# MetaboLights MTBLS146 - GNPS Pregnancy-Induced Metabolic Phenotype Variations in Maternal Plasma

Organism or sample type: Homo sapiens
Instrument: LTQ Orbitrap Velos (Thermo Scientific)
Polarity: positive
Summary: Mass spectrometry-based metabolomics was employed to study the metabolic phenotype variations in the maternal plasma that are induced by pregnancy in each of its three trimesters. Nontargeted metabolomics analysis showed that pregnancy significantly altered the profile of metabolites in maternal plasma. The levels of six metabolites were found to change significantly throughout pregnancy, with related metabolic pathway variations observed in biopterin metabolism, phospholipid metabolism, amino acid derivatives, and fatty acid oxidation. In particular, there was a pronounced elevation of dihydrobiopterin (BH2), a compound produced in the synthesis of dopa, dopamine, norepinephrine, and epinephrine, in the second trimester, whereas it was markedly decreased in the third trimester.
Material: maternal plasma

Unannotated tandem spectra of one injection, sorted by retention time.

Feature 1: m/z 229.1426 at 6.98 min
[111.0981,8],[129.1034,37],[141.1771,4],[142.1017,2],[147.0721,45],[193.1349,13],[211.1364,100]

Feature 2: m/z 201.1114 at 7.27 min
[111.0790,29],[129.0894,98],[147.0866,7],[153.0880,2],[155.1190,2],[165.1035,2],[169.0490,2],[183.1231,100]

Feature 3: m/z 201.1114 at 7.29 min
[111.1004,29],[129.0724,96],[147.0816,7],[155.0453,3],[165.0619,2],[169.0371,3],[173.0941,2],[183.1222,100]

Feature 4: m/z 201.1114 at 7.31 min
[101.1316,5],[111.1146,32],[129.0792,100],[147.0881,6],[155.0285,3],[165.0764,2],[169.0298,3],[183.1267,99]

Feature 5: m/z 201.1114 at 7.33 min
[101.1216,3],[111.0846,31],[129.0714,100],[147.0893,7],[155.1487,4],[165.1449,3],[169.1219,4],[183.1106,98]

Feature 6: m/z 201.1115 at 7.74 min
[101.1161,4],[111.0786,28],[129.0770,92],[147.1504,8],[155.0985,5],[169.0300,5],[171.1312,2],[172.9030,3],[183.1028,100]

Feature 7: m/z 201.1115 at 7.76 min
[101.0658,4],[111.0587,27],[129.0651,99],[147.0600,9],[153.1477,3],[155.0662,6],[157.0552,2],[165.1044,2],[168.9888,6],[171.0719,2],[173.0656,2],[183.0858,100]

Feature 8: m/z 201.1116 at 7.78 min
[111.0761,28],[129.0987,97],[147.0377,7],[155.0488,5],[165.1471,3],[169.1185,4],[170.9767,2],[183.1126,100]

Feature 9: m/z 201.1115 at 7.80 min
[111.0985,29],[129.0604,99],[147.0851,9],[155.0545,6],[165.1432,3],[169.1184,5],[171.0723,2],[183.1009,100]

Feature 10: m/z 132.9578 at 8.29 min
[87.0715,25],[88.0216,10],[88.9659,100],[90.1041,6],[91.1161,5],[97.0668,5],[101.0341,54],[105.0777,16],[116.1296,3]

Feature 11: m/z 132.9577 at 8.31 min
[86.1009,22],[87.0749,23],[88.0399,10],[88.9520,100],[90.0378,5],[91.1064,4],[96.9806,5],[100.9919,54],[103.1010,2],[105.1131,16],[115.0489,9]

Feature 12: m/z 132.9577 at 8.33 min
[86.0902,28],[87.0656,26],[88.9476,100],[90.0159,5],[91.0450,3],[97.0526,6],[101.0315,57],[105.0771,17],[115.1099,9]

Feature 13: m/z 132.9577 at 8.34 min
[86.1213,23],[87.0676,25],[88.0281,8],[88.9795,100],[90.0862,7],[91.1118,4],[97.0225,5],[101.0273,50],[105.0934,16],[115.0433,7]

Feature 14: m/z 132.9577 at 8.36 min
[86.0997,26],[87.0676,24],[88.0605,8],[88.9478,100],[90.0760,6],[97.0934,4],[101.0119,50],[105.0620,15],[115.0582,7]

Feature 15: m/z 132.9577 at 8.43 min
[73.0390,3],[86.0998,25],[87.0905,31],[88.0519,8],[89.0041,100],[90.0830,4],[97.1194,2],[101.0446,55],[105.0495,16],[115.1042,8]

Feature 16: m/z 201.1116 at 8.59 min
[101.1038,4],[111.0869,26],[129.0570,94],[147.1110,8],[153.0841,3],[155.0397,24],[156.9894,4],[165.0521,2],[169.0855,7],[171.0260,9],[173.0625,4],[183.1073,100]

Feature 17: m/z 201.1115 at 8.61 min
[101.1017,3],[111.0975,28],[129.0706,94],[147.0981,7],[153.1570,2],[155.0756,24],[157.0493,3],[165.1224,2],[169.0171,6],[171.0780,7],[173.0989,4],[183.0896,100]

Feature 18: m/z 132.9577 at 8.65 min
[86.0998,20],[87.1034,26],[88.0500,7],[89.0315,100],[90.0866,6],[97.0855,4],[101.0614,65],[105.0916,19],[115.0740,8]

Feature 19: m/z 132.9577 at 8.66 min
[86.0981,28],[87.0863,24],[88.0259,10],[88.9953,100],[90.0987,5],[97.0838,2],[101.0042,59],[105.0680,15],[115.0245,9]

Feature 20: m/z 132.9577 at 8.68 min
[86.1057,27],[87.1028,29],[88.0576,11],[88.9861,100],[90.0255,5],[97.1072,3],[101.0329,67],[105.0437,15],[115.1118,9],[119.0044,3]

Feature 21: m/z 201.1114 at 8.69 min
[101.1351,5],[111.1058,28],[129.0794,91],[147.0660,6],[155.0298,17],[157.0573,3],[165.1604,3],[169.0517,8],[171.0031,5],[173.0515,4],[183.0812,100]

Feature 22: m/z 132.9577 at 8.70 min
[87.0938,27],[88.0601,9],[88.9699,100],[90.1186,5],[97.1143,4],[101.0345,60],[103.1362,2],[115.0627,11],[118.9425,2]

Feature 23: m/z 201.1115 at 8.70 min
[111.0560,29],[129.0729,100],[147.0767,6],[153.0647,2],[154.9934,19],[157.0252,3],[165.1512,3],[169.0386,8],[171.0693,7],[171.9458,2],[173.0058,3],[183.0859,100]

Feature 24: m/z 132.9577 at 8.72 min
[86.1217,26],[87.0916,27],[88.0679,10],[88.9672,100],[89.9872,5],[97.0316,3],[101.0254,62],[105.0814,19],[115.1089,7]

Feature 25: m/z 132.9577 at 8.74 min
[86.0686,29],[87.0647,26],[87.9951,8],[88.9611,100],[90.0891,4],[97.0712,3],[101.0350,58],[105.0787,15],[115.0392,5]

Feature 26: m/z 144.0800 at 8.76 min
[71.0834,3],[99.1283,18],[101.1057,13],[102.1321,4],[108.1339,4],[112.1248,100],[113.1172,4],[126.1395,35],[127.1010,99],[130.1602,3]

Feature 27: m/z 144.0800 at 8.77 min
[101.0805,6],[111.1159,3],[116.1551,25],[117.1518,32],[118.1406,3],[127.1222,100]

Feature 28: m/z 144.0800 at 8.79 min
[85.0443,3],[89.0208,3],[98.1186,83],[99.0760,53],[101.0802,10],[102.0191,11],[103.0573,8],[108.0163,2],[112.1384,100],[113.9492,3],[126.0905,24]

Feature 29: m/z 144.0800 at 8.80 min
[84.1061,15],[101.1133,8],[103.1349,5],[111.1005,3],[117.1327,38],[118.0523,6],[127.1428,100],[128.0912,4]

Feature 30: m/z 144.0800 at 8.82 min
[98.1043,24],[99.0582,28],[101.0495,3],[102.0633,2],[111.0218,6],[112.0732,28],[116.1538,3],[117.1549,34],[126.0371,3],[127.1142,100]

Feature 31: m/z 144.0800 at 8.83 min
[99.0891,17],[112.1184,28],[127.0526,100],[127.9471,2]

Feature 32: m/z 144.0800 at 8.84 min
[98.1265,13],[100.1072,2],[101.0614,4],[112.1484,25],[115.1511,6],[127.0601,100]

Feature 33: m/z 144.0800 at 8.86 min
[84.0953,10],[88.0883,2],[99.0600,32],[101.0091,5],[109.1259,4],[111.0328,2],[112.0859,10],[113.1334,5],[116.1218,5],[117.0261,27],[126.1349,12],[127.1001,100]

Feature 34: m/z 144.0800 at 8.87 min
[85.1191,4],[88.0516,3],[99.0839,42],[101.0784,9],[102.1289,2],[111.0801,7],[114.8719,4],[116.1398,16],[117.1553,15],[127.0666,100]

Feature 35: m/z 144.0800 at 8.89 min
[85.1114,5],[99.0662,29],[101.1160,5],[102.0416,4],[112.1500,27],[115.0063,3],[116.1136,7],[127.1065,100]

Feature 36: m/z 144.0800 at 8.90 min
[85.0315,4],[99.0706,24],[100.9941,5],[117.1410,11],[118.1495,6],[126.1375,7],[127.0882,100]

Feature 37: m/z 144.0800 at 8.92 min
[85.0897,6],[99.0602,29],[101.0966,7],[109.1422,4],[112.0813,26],[113.0707,3],[117.1530,17],[125.1664,3],[126.1446,11],[127.0844,100]

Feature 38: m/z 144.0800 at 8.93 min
[84.0797,16],[99.1099,23],[101.0895,7],[109.1506,3],[113.1240,2],[114.1047,3],[122.1438,2],[126.1093,13],[127.0888,100]

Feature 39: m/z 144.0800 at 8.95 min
[84.0090,15],[88.1021,3],[98.1335,22],[99.0921,40],[101.0072,5],[109.0238,5],[112.0542,35],[116.1012,15],[117.0645,10],[126.0375,13],[127.0382,100]

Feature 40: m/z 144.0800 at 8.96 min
[85.0635,3],[98.0240,18],[99.1374,29],[100.0424,2],[100.9498,9],[102.0224,2],[116.1163,6],[117.0732,11],[126.1411,9],[127.0318,100]
